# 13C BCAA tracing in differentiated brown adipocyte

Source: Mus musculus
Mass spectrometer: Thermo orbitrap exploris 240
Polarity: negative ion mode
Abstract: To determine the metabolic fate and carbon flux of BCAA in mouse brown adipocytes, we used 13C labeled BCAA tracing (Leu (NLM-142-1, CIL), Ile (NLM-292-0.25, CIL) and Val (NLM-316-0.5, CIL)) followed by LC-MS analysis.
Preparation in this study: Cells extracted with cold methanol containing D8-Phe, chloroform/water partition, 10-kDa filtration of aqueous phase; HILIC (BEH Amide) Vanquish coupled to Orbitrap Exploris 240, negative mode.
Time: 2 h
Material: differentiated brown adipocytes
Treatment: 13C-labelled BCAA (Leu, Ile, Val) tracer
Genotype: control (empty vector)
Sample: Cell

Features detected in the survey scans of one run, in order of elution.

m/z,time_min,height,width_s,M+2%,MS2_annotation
155.0017,0.53,3.2e6,1,-,C3H7O5S-
265.1479,0.54,3.1e7,1,4,C12H26O4S [M-H]-
255.2330,0.54,1.7e7,2,1,
397.2261,0.54,1.7e7,1,4,C18H37O7S-
283.2643,0.54,1.3e7,2,2,
353.1998,0.54,1.0e7,1,5,
309.1743,0.54,6.7e6,1,-,
293.1794,0.54,4.5e6,1,5,
473.2824,0.54,4.4e6,1,5,
425.2575,0.54,3.3e6,1,4,
351.2203,0.54,3.0e6,1,25,
379.2517,0.54,2.2e6,1,5,
116.9286,0.54,2.2e6,6,-,
279.1636,0.54,2.0e6,1,-,
411.2419,0.54,1.8e6,1,-,
381.2312,0.54,1.8e6,1,-,
227.9973,0.54,1.5e6,1,7,
89.0244,0.54,1.4e6,29,-,C3H5O3-
172.9913,0.54,1.2e6,1,-,
337.2057,0.54,1.1e6,1,26,
337.2363,0.54,1.1e6,2,-,
339.1993,0.54,3.4e7,3,4,
250.1449,0.54,7.9e6,2,-,
469.2839,0.54,4.1e6,2,4,
204.9464,0.54,2.3e6,1,61,
483.2995,0.54,1.3e6,2,-,
486.2845,0.54,1.1e6,4,-,
441.2525,0.55,1.0e7,2,4,
455.2682,0.55,1.8e6,2,-,
375.1727,0.55,1.5e6,2,-,
325.1844,0.55,8.1e7,2,5,
407.1870,0.55,1.7e6,2,-,
311.1687,0.56,8.0e7,3,4,C17H27O3S-
513.3102,0.56,2.1e6,3,-,C24H49O9S-
393.1713,0.56,1.7e6,3,-,C19H30NaO5S-
281.0595,0.56,1.6e6,3,-,
272.1194,0.56,1.4e6,3,-,
297.1531,0.58,3.2e7,3,4,
485.2810,0.58,4.7e6,4,-,
287.1429,0.58,1.8e6,3,-,
761.4133,0.59,7.4e6,3,-,
758.4389,0.59,3.0e6,3,-,
280.1351,0.59,1.1e6,3,-,
339.2325,0.61,3.1e7,3,-,
273.1273,0.61,1.9e7,3,-,
165.0409,0.61,9.6e6,3,-,
777.4082,0.61,6.1e6,3,-,
242.0129,0.61,5.0e6,3,-,C9H8NO5S-
359.0623,0.61,4.6e6,3,13,
734.3946,0.61,3.1e6,3,30,
774.4338,0.61,2.8e6,3,-,
750.3894,0.61,2.2e6,3,-,
497.0766,0.61,2.1e6,3,-,
274.1252,0.61,1.6e6,3,-,
203.0020,0.61,1.2e6,3,-,
447.0639,0.61,1.1e6,3,-,
313.0787,0.62,1.3e7,3,-,
205.1598,0.62,8.5e6,3,-,
367.2122,0.62,5.2e6,3,-,
267.1392,0.62,5.0e6,3,-,C18H19O2-
112.9880,0.62,2.4e6,25,-,
314.0776,0.62,2.1e6,3,-,
373.0449,0.62,1.8e6,3,-,
315.0756,0.62,1.6e6,3,-,
202.0788,0.64,2.6e8,4,-,
170.9855,0.64,1.4e8,3,33,C7H4ClO3-
223.0284,0.64,5.9e6,3,9,
355.2274,0.64,5.9e6,3,-,C23H31O3-
240.0594,0.64,3.9e6,3,-,
423.0576,0.64,2.9e6,3,10,
211.1340,0.64,2.1e6,3,-,
203.0743,0.64,1.1e6,4,-,
434.2659,0.65,6.8e7,3,-,
374.2445,0.65,4.5e7,3,-,
239.0598,0.65,2.5e7,3,11,
437.2405,0.65,2.4e7,3,-,
158.0612,0.65,1.1e7,3,-,Indole-3-acetaldehyde; C10H9NO [M-H]-
410.2214,0.65,7.3e6,3,-,
481.2022,0.65,3.1e6,3,-,
130.9442,0.65,1.2e6,11,-,
389.2907,0.67,2.1e6,3,-,
259.1116,0.67,1.8e6,3,-,
119.9761,0.68,3.5e6,6,5,C2H2NO3S-
473.2181,0.70,3.6e7,3,-,
239.1290,0.70,1.7e7,3,-,C13H19O4-
165.0409,0.70,1.6e7,3,-,
227.1078,0.70,9.7e6,4,-,C15H15O2-
225.0621,0.70,7.4e6,5,-,
449.1744,0.70,3.9e6,3,-,
166.0405,0.70,1.6e6,3,-,
167.0376,0.70,1.2e6,4,-,
185.1547,0.71,4.8e6,4,-,
151.0401,0.71,4.3e6,3,-,
135.0452,0.71,3.5e6,4,-,
121.0296,0.71,3.0e6,4,-,
255.2330,0.72,1.1e8,4,-,
283.2644,0.72,4.4e7,4,-,
171.1391,0.72,3.2e7,3,-,
153.9816,0.72,2.7e7,3,4,
281.2488,0.72,2.7e7,4,-,
